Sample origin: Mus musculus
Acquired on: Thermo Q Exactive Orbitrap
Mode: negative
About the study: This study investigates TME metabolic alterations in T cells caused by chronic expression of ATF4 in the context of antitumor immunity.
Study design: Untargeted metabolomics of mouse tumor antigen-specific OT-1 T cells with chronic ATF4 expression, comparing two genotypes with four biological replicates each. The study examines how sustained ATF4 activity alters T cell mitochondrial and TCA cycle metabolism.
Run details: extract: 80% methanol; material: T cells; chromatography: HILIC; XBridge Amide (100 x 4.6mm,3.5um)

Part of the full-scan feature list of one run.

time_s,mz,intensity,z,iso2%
408,128.1874,2.2e5,-,-
408,517.9891,1.7e5,-,-
408,488.4917,1.6e5,-,-
408,436.4880,1.3e5,-,-
408,694.6702,1.3e5,-,-
408,838.0127,1.2e5,-,-
408,695.3356,1.2e5,-,-
408,196.0559,9.2e4,-,-
408,127.8849,9.0e4,-,-
408,487.4940,8.3e4,-,-
408,185.0045,8.2e4,-,-
408,445.3206,7.9e4,-,-
408,95.9939,7.4e4,-,-
408,514.9929,7.3e4,3,-
408,553.9926,7.2e4,-,-
408,326.4872,7.0e4,-,-
408,694.0046,6.8e4,-,-
408,129.0138,6.7e4,-,-
408,285.0898,6.5e4,-,-
408,837.3477,5.8e4,-,-
408,692.6730,5.6e4,-,-
408,406.9903,5.5e4,-,-
408,840.0096,5.4e4,-,-
408,784.3418,5.4e4,-,-
408,835.3480,5.2e4,-,-
408,767.3405,4.7e4,-,-
408,766.6756,4.5e4,-,-
408,659.9990,4.4e4,-,-
408,550.6625,4.4e4,-,-
408,839.3448,4.4e4,-,-
408,783.6773,4.4e4,-,-
408,429.6510,4.3e4,-,-
408,802.0105,4.2e4,-,-
408,107.0502,2.4e4,-,-
409,355.9843,3.9e5,-,-
409,91.9668,2.7e5,-,-
409,498.9898,2.4e5,-,-
409,127.9435,2.0e5,-,-
409,127.8826,1.6e5,-,-
409,411.9832,1.5e5,-,-
409,500.3212,1.5e5,-,-
409,435.4890,1.3e5,-,-
409,410.9847,1.2e5,-,-
409,150.0311,1.1e5,-,-
409,146.9669,1.1e5,-,-
409,500.9868,9.3e4,-,-
409,513.9952,8.2e4,-,-
409,137.9964,7.0e4,-,-
409,184.0204,6.0e4,-,-
409,838.6781,6.0e4,-,-
409,782.3459,5.8e4,-,-
409,496.3271,5.4e4,-,-
409,410.6518,5.4e4,-,-
409,210.0716,5.4e4,-,-
409,307.9738,4.0e4,-,-
409,231.9525,3.7e4,-,-
409,196.9731,3.7e4,-,-
411,108.9197,4.7e5,-,-
411,356.9829,4.6e5,-,-
411,303.9796,3.8e5,-,-
411,250.9763,3.6e5,-,-
411,464.9864,3.5e5,1,29
411,246.9821,3.3e5,-,-
411,128.0301,3.0e5,-,-
411,331.4798,2.8e5,-,-
411,194.0589,2.8e5,-,-
411,409.9864,2.7e5,-,-
411,167.0482,2.5e5,-,-
411,357.9813,2.5e5,-,-
411,327.4858,2.4e5,-,-
411,460.9922,2.4e5,-,-
411,299.9855,2.3e5,-,-
411,461.9905,2.3e5,-,-
411,129.0193,2.2e5,-,-
411,358.9799,2.0e5,-,-
411,490.4890,1.9e5,-,-
411,489.4906,1.9e5,-,-
411,515.9920,1.8e5,-,-
411,127.0168,1.7e5,-,-
411,353.9873,1.7e5,-,-
411,208.0746,1.7e5,-,-
411,382.4859,1.6e5,-,-
411,408.9874,1.6e5,-,-
411,305.9766,1.6e5,-,-
411,200.0481,1.4e5,-,-
411,110.9168,1.4e5,-,-
411,491.4876,1.4e5,-,-
411,384.4828,1.3e5,-,-
411,437.4861,1.3e5,-,-
411,332.4783,1.3e5,-,-
411,492.4862,1.2e5,1,-
411,252.9733,1.1e5,-,-
411,168.0611,1.0e5,-,-
411,180.0434,8.9e4,-,-
411,82.9722,8.8e4,-,-
411,434.4902,8.7e4,-,-
411,169.0451,8.5e4,-,-
411,288.7781,8.5e4,-,-
411,426.3227,7.8e4,-,-
411,380.4886,7.8e4,-,-
411,213.0170,7.7e4,-,-
411,501.6521,7.4e4,-,-
411,352.9889,7.1e4,-,-
411,176.9525,7.1e4,-,-
411,128.0520,7.1e4,-,-
411,277.0959,6.9e4,-,-
411,445.9874,6.8e4,-,-
411,443.9904,6.7e4,-,-
411,263.1166,6.5e4,-,-
411,263.0801,6.5e4,-,-
411,128.0186,6.4e4,-,-
411,693.3399,6.2e4,-,-
411,480.6555,6.1e4,-,-
411,300.9837,5.9e4,-,-
411,785.0085,5.9e4,-,-
411,458.9953,5.8e4,-,-
411,179.0117,5.8e4,-,-
411,543.4914,5.8e4,-,-
411,519.9858,5.5e4,-,-
411,836.6821,5.4e4,-,-
411,623.9978,5.2e4,-,-
411,479.9915,5.2e4,-,-
411,459.9929,5.1e4,-,-
411,279.0389,5.0e4,-,-
411,542.4929,4.9e4,-,-
411,765.3430,4.7e4,-,-
411,412.9814,4.5e4,-,-
411,425.6567,4.4e4,-,-
411,112.9824,4.0e4,-,-
411,276.4791,4.0e4,-,-
411,622.0006,4.0e4,-,-
411,235.0489,3.9e4,-,-
411,199.0192,3.9e4,-,-
411,569.9950,3.8e4,-,-
411,333.4768,3.7e4,-,-
411,411.3172,3.7e4,-,-
411,405.9921,3.7e4,-,-
411,595.4982,3.5e4,-,-
411,188.0561,3.2e4,-,-
413,354.9860,4.3e5,-,-
413,463.9875,2.6e5,-,-
413,499.6556,2.6e5,-,-
413,383.4845,2.1e5,-,-
413,199.0724,1.9e5,-,-
413,496.9932,1.5e5,-,-
413,381.4873,1.2e5,-,-
413,165.0226,1.2e5,-,-
413,438.4845,9.8e4,-,-
413,427.6539,9.6e4,-,-
413,110.9854,9.6e4,-,-
413,178.0278,8.7e4,-,-
413,186.0352,8.4e4,-,-
413,152.0119,8.4e4,-,-
413,152.0487,7.3e4,-,-
413,103.0036,6.8e4,-,-
413,553.3239,6.3e4,-,-
413,517.3232,6.1e4,-,-
413,385.4818,5.8e4,-,-
413,152.9959,5.5e4,-,-
413,481.9884,5.1e4,-,-
413,597.4953,4.5e4,-,-
413,169.9917,4.4e4,-,-
413,165.0324,4.4e4,-,-
413,146.8757,3.6e4,-,-
413,237.1009,3.4e4,-,-
413,188.0353,3.3e4,-,-
413,154.0455,3.2e4,-,-
413,139.9934,3.0e4,-,-
415,128.0402,3.6e5,-,-
415,261.0645,7.0e4,-,-
415,196.0381,5.9e4,-,-
415,128.0108,5.7e4,-,-
415,156.0301,5.5e4,-,-
415,216.9053,5.0e4,-,-
415,186.0176,4.2e4,-,-
415,255.1710,2.7e4,-,-
416,128.0414,2.8e5,-,-
416,200.0927,1.6e5,-,-
416,127.0169,1.5e5,-,-
416,241.1193,1.5e5,-,-
416,206.0821,1.4e5,-,-
416,211.0722,9.6e4,-,-
416,173.0932,8.4e4,-,-
416,128.0444,6.6e4,-,-
416,133.0141,6.6e4,-,-
416,229.1443,6.5e4,-,-
416,154.0510,5.8e4,-,-
416,128.0252,5.3e4,-,-
416,170.0459,5.0e4,-,-
416,128.0456,4.9e4,-,-
416,162.0309,4.8e4,-,-
416,218.0935,3.2e4,-,-
418,92.0345,4.5e5,-,-
418,151.0400,3.6e5,-,-
418,163.0400,3.0e5,-,-
418,192.0666,2.9e5,1,-
418,227.1036,2.2e5,-,-
418,201.1244,1.9e5,-,-
418,89.0466,1.7e5,-,-
418,128.0743,1.3e5,-,-
418,112.8959,1.3e5,-,-
418,197.0221,1.1e5,-,-
418,164.0353,1.1e5,-,-
418,128.0427,9.8e4,-,-
418,228.1241,9.2e4,-,-
418,211.1088,8.6e4,-,-
418,144.8696,7.9e4,-,-
418,128.0270,7.3e4,-,-
418,213.0879,7.2e4,-,-
418,171.0775,7.0e4,-,-
418,132.0300,6.6e4,-,-
418,171.0411,6.3e4,-,-
418,173.0568,5.2e4,-,-
418,151.0512,5.1e4,-,-
418,215.0327,4.9e4,-,-
418,121.0391,4.9e4,-,-
418,95.0251,4.8e4,-,-
418,302.0660,4.2e4,-,-
418,88.0123,3.9e4,-,-
418,159.0411,2.9e4,-,-
420,157.0366,3.5e5,-,-
420,128.0307,2.9e5,-,-
420,225.0879,2.8e5,1,-
420,128.0391,2.5e5,-,-
420,249.1131,2.3e5,-,-
420,130.0819,2.0e5,-,-
420,130.8891,1.7e5,-,-
420,208.9344,1.5e5,-,-
420,186.0771,1.4e5,-,-
420,130.9572,1.3e5,-,-
420,158.0458,1.2e5,-,-
420,176.0387,1.0e5,-,-
420,225.1243,1.0e5,-,-
420,192.9584,8.5e4,-,-
420,229.0483,8.0e4,-,-
420,151.0234,7.9e4,-,-
420,201.0255,7.7e4,-,-
420,193.0133,7.5e4,-,-
420,162.0560,6.9e4,-,-
420,99.0450,6.9e4,-,-
420,147.0121,6.7e4,-,-
420,112.0152,6.4e4,-,-
420,185.0568,6.4e4,-,-
420,132.9541,6.2e4,-,-
420,217.1193,5.1e4,-,-
420,101.0355,4.4e4,-,-
420,77.0156,4.2e4,-,-
420,231.1348,3.7e4,-,-
420,112.0234,3.3e4,-,-
420,156.1029,3.1e4,-,-
421,139.9845,3.7e5,-,-
421,147.0663,3.6e5,-,-
421,132.0124,3.4e5,-,-
421,94.9251,3.3e5,-,-
421,227.1400,2.7e5,-,-
421,128.8921,1.4e5,-,-
421,184.8315,8.4e4,-,-
421,130.0938,8.3e4,-,-
421,146.0248,4.8e4,-,-
423,130.0821,2.3e5,-,-
423,162.8390,2.1e5,-,-
423,160.8420,1.8e5,-,-
423,152.0352,6.4e4,-,-
425,136.8916,3.6e5,-,-
425,129.0193,2.4e5,-,-
425,135.8947,1.5e5,-,-
425,151.0262,1.2e5,-,-
425,174.0772,9.4e4,-,-
425,182.8344,8.3e4,-,-
425,153.0305,8.2e4,-,-
425,117.0386,7.9e4,-,-
425,387.0789,7.4e4,-,-
425,222.9681,6.9e4,-,-
425,255.1348,6.4e4,-,-
426,164.9540,3.8e5,-,-
426,71.0139,3.0e5,-,-
426,135.0121,1.6e5,-,-
426,149.0455,1.4e5,-,-
426,187.0333,1.1e5,-,-
426,185.0124,1.1e5,-,-
426,128.0183,6.4e4,-,-
426,175.0013,6.2e4,-,-
426,258.7637,5.7e4,-,-
426,219.0873,5.2e4,-,-
426,156.0433,5.0e4,-,-
428,155.0097,4.7e5,-,-
428,148.9800,2.5e5,-,-
428,115.0205,1.8e5,-,-
428,89.7209,1.2e5,-,-
428,173.0042,1.0e5,-,-
428,190.0721,9.9e4,-,-
428,190.0506,6.1e4,-,-
428,316.7226,5.9e4,-,-
428,168.8575,5.8e4,-,-
430,89.0321,2.8e5,-,-
430,307.1122,2.8e5,-,-
430,89.0120,2.5e5,-,-
430,201.0880,1.4e5,-,-
430,351.1023,1.2e5,-,-
430,223.0082,1.2e5,-,-
430,157.0273,1.1e5,-,-
431,195.8107,3.7e5,-,-
431,199.8048,2.4e5,-,-
431,187.1087,1.9e5,-,-
431,181.0717,1.4e5,-,-
431,238.0929,8.7e4,-,-
431,229.1556,7.8e4,-,-
431,200.1292,4.6e4,-,-
433,135.0270,1.9e5,-,-
433,159.0774,1.1e5,-,-
433,190.0545,7.1e4,-,-
433,208.9346,6.4e4,-,-
433,116.0434,5.4e4,-,-
433,201.8022,4.9e4,-,-
433,134.0538,4.5e4,-,-
433,172.9856,4.0e4,-,-
433,188.0563,2.9e4,-,-
435,80.9751,2.9e5,-,-
435,130.0825,2.3e5,-,-
435,142.9751,1.6e5,-,-
435,82.9722,1.3e5,-,-
435,92.9748,1.2e5,-,-
435,116.0756,7.7e4,-,-
435,170.0822,4.7e4,-,-
435,180.0424,3.6e4,-,-
435,152.0446,2.8e4,-,-
436,90.0306,1.1e5,-,-
436,77.0398,7.0e4,-,-
436,160.0404,6.0e4,-,-
436,250.1166,3.3e4,-,-
436,215.1400,3.1e4,-,-
436,179.0826,2.6e4,-,-
436,271.2274,2.4e4,-,-
438,92.0345,4.7e5,-,-
438,128.0716,2.9e5,-,-
438,173.1012,9.3e4,-,-
438,127.0168,7.2e4,-,-
438,217.1192,5.7e4,-,-
438,215.1036,4.4e4,-,-
438,202.0454,3.8e4,-,-
438,199.1337,2.5e4,-,-
440,128.0303,2.1e5,-,-
440,129.0507,7.2e4,-,-
441,134.9433,2.5e5,-,-
441,215.1287,1.7e5,-,-
441,129.0193,1.6e5,-,-
441,208.0284,1.5e5,-,-
441,172.0615,7.0e4,-,-
441,112.8959,6.5e4,-,-
441,168.0611,5.8e4,-,-
441,176.9810,5.4e4,-,-
441,131.0462,4.0e4,-,-
441,205.0723,3.4e4,-,-
441,175.0723,2.4e4,-,-
443,89.0370,1.1e5,-,-
443,116.0756,8.7e4,-,-
443,156.9975,5.5e4,-,-
443,223.0723,5.3e4,-,-
443,101.0607,3.8e4,-,-
443,224.0676,3.1e4,-,-
445,207.0882,3.8e4,-,-
445,115.0593,2.8e4,-,-
445,108.0455,2.4e4,-,-
445,141.0555,2.4e4,-,-
447,217.0029,2.9e5,-,-
447,201.0255,2.6e5,-,-
447,186.1135,1.3e5,-,-
447,187.0723,1.0e5,-,-
447,192.9585,8.4e4,-,-
447,203.0229,6.4e4,-,-
447,189.0879,3.5e4,-,-
447,295.1402,3.2e4,-,-
447,152.0475,2.8e4,-,-
447,88.9796,2.7e4,-,-
448,120.0383,3.5e5,-,-
448,269.0543,1.1e5,-,-
448,116.0673,8.4e4,-,-
448,112.0151,5.4e4,-,-
448,95.9939,4.1e4,-,-
448,209.0931,3.7e4,-,-
448,271.0515,3.6e4,-,-
448,152.0646,2.9e4,-,-
450,129.0326,1.0e5,-,-
450,212.0234,8.2e4,-,-
450,203.0825,8.0e4,-,-
450,139.0148,7.1e4,-,-
450,129.0607,6.8e4,-,-
450,214.1446,4.0e4,-,-
450,180.0432,3.4e4,-,-
450,138.0277,3.2e4,-,-
450,202.1084,2.9e4,-,-
450,166.0510,2.8e4,-,-
452,119.0391,7.2e4,-,-
452,196.0727,4.7e4,-,-
452,201.0768,4.7e4,-,-
452,121.0330,4.3e4,-,-
452,176.0464,4.3e4,-,-
452,198.1136,3.8e4,-,-
452,123.0086,3.7e4,-,-
452,194.9556,3.3e4,-,-
